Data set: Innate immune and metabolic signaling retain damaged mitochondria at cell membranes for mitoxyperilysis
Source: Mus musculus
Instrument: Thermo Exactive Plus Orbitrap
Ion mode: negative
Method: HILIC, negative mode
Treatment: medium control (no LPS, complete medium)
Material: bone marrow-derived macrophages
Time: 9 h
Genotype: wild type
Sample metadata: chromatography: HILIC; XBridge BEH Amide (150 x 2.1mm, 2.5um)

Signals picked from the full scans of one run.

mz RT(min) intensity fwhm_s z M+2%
269.212 42.01 4.9e5 10 1 -
271.228 42.01 4.8e5 10 1 -
299.259 42.01 3.7e5 7 - -
91.030 42.01 3.0e5 12 - -
82.030 42.01 2.3e5 15 - -
295.228 42.01 1.6e5 10 - -
136.052 42.01 1.6e5 15 - -
114.936 42.01 1.2e5 12 - -
134.036 42.01 1.2e5 12 - -
138.020 42.01 1.1e5 22 - -
127.051 42.01 9.8e4 15 - -
148.052 42.01 9.7e4 12 - -
283.228 42.01 9.3e4 10 - -
225.186 42.01 8.7e4 10 - -
121.041 42.01 8.5e4 15 - -
239.202 42.01 8.0e4 7 - -
110.036 42.01 7.6e4 15 - -
339.290 42.01 7.4e4 10 - -
277.144 42.01 7.2e4 12 - -
124.052 42.01 6.7e4 15 - -
371.317 42.01 6.0e4 10 - -
327.254 42.01 5.8e4 12 - -
123.056 42.01 5.5e4 12 - -
139.051 42.01 5.4e4 12 - -
105.046 42.01 5.4e4 10 - -
166.062 42.01 5.3e4 10 - -
164.047 42.01 5.2e4 12 - -
369.301 42.01 5.1e4 12 - -
116.935 42.01 5.1e4 15 - -
311.974 42.01 4.9e4 12 - -
339.254 42.01 4.2e4 12 - -
355.249 42.01 4.2e4 10 - -
241.217 42.05 1.2e6 10 1 -
416.022 42.05 1.1e6 10 - -
166.984 42.05 1.0e6 75 - -
172.958 42.05 7.8e5 876 - -
339.200 42.05 7.2e5 10 - -
106.041 42.05 6.9e5 12 - -
269.248 42.05 3.3e5 15 1 -
253.217 42.05 2.9e5 10 - -
151.040 42.05 1.9e5 12 - -
239.060 42.05 1.5e5 7 - -
227.005 42.05 1.3e5 68 - -
473.283 42.05 1.2e5 7 - -
267.233 42.05 9.0e4 10 - -
341.270 42.05 7.3e4 12 - -
132.057 42.05 7.0e4 12 - -
223.028 42.05 6.8e4 7 - -
250.145 42.05 6.7e4 12 - -
130.041 42.05 6.1e4 12 - -
168.981 42.05 4.7e4 63 - -
120.057 42.05 4.1e4 12 - -
281.249 42.09 4.3e5 12 1 -
352.213 42.09 2.3e5 10 1 -
221.155 42.09 1.8e5 12 - -
235.121 42.09 1.7e5 7 - -
125.899 42.09 1.7e5 10 - -
196.984 42.09 1.3e5 7 - -
351.221 42.09 1.1e5 10 - -
167.983 42.09 7.0e4 70 - -
208.098 42.09 6.8e4 12 - -
221.031 42.09 6.7e4 83 - -
295.264 42.09 5.7e4 12 - -
388.271 42.09 5.3e4 10 - -
297.280 42.09 5.2e4 15 - -
209.155 42.09 4.6e4 10 - -
428.874 42.14 6.0e4 10 - -
481.247 42.14 4.5e4 28 2 -
274.181 42.18 4.7e5 10 1 -
233.155 42.18 4.5e5 12 1 -
215.051 42.18 2.5e5 13 1 -
482.254 42.18 1.7e5 25 2 -
233.028 42.18 1.5e5 13 - -
206.155 42.18 1.3e5 8 - -
470.254 42.18 8.1e4 35 2 -
346.056 42.18 5.4e4 75 - -
154.062 42.18 5.4e4 22 - -
457.247 42.18 4.7e4 28 2 -
173.957 42.22 6.2e4 846 1 -
138.860 42.22 6.0e4 158 - -
220.971 42.30 1.3e5 55 - -
307.077 42.30 7.2e4 18 1 -
289.087 42.30 6.8e4 20 1 -
471.263 42.30 5.0e4 25 - -
258.052 42.30 4.3e4 13 - -
391.289 42.34 7.4e5 20 1 3
136.863 42.34 5.6e5 163 - -
125.900 42.34 4.3e5 25 - -
208.935 42.34 1.6e5 58 - -
232.925 42.34 1.1e5 90 - -
210.932 42.34 6.7e4 60 - -
367.244 42.34 4.6e4 18 - -
222.968 42.34 4.3e4 58 - -
196.994 42.39 3.4e5 75 - -
256.961 42.43 5.9e4 146 - -
465.307 42.51 4.2e5 25 1 5
441.263 42.51 5.6e4 28 1 40
76.970 42.55 1.2e5 105 - -
94.925 42.59 5.9e4 80 - -
843.993 42.68 8.9e4 48 2 -
173.004 42.68 5.2e4 83 - -
92.928 42.72 9.6e4 78 - -
163.840 42.72 6.7e4 73 - -
164.836 42.76 1.2e6 75 1 8
94.981 42.76 8.3e5 123 - -
813.981 42.76 9.1e4 43 2 -
161.843 42.76 8.8e4 70 - -
236.177 42.80 5.5e4 13 - -
158.847 42.84 2.3e5 68 - -
788.548 42.89 1.1e5 126 1 -
710.317 43.09 4.8e4 35 1 -
189.858 43.47 1.3e6 80 - -
185.866 43.47 1.0e5 65 - -
738.348 43.47 6.6e4 40 1 -
141.868 43.51 9.6e5 78 - -
143.865 43.51 5.8e5 75 - -
191.855 43.51 1.6e5 75 - -
145.862 43.51 6.4e4 60 - -
189.861 43.51 5.7e4 78 - -
191.858 43.51 4.1e4 70 - -
188.861 43.55 6.0e4 73 - -
216.877 43.60 9.9e4 53 - -
214.880 43.68 4.0e5 50 - -
766.381 43.68 7.6e4 50 1 -
122.894 43.68 4.4e4 48 - -
245.895 43.72 2.5e5 63 - -
216.880 43.72 1.7e5 60 - -
168.887 43.72 1.2e5 53 - -
243.899 43.85 7.8e5 68 - -
218.876 43.85 4.5e4 45 - -
257.819 43.89 2.3e5 83 - -
255.822 43.93 2.0e5 88 - -
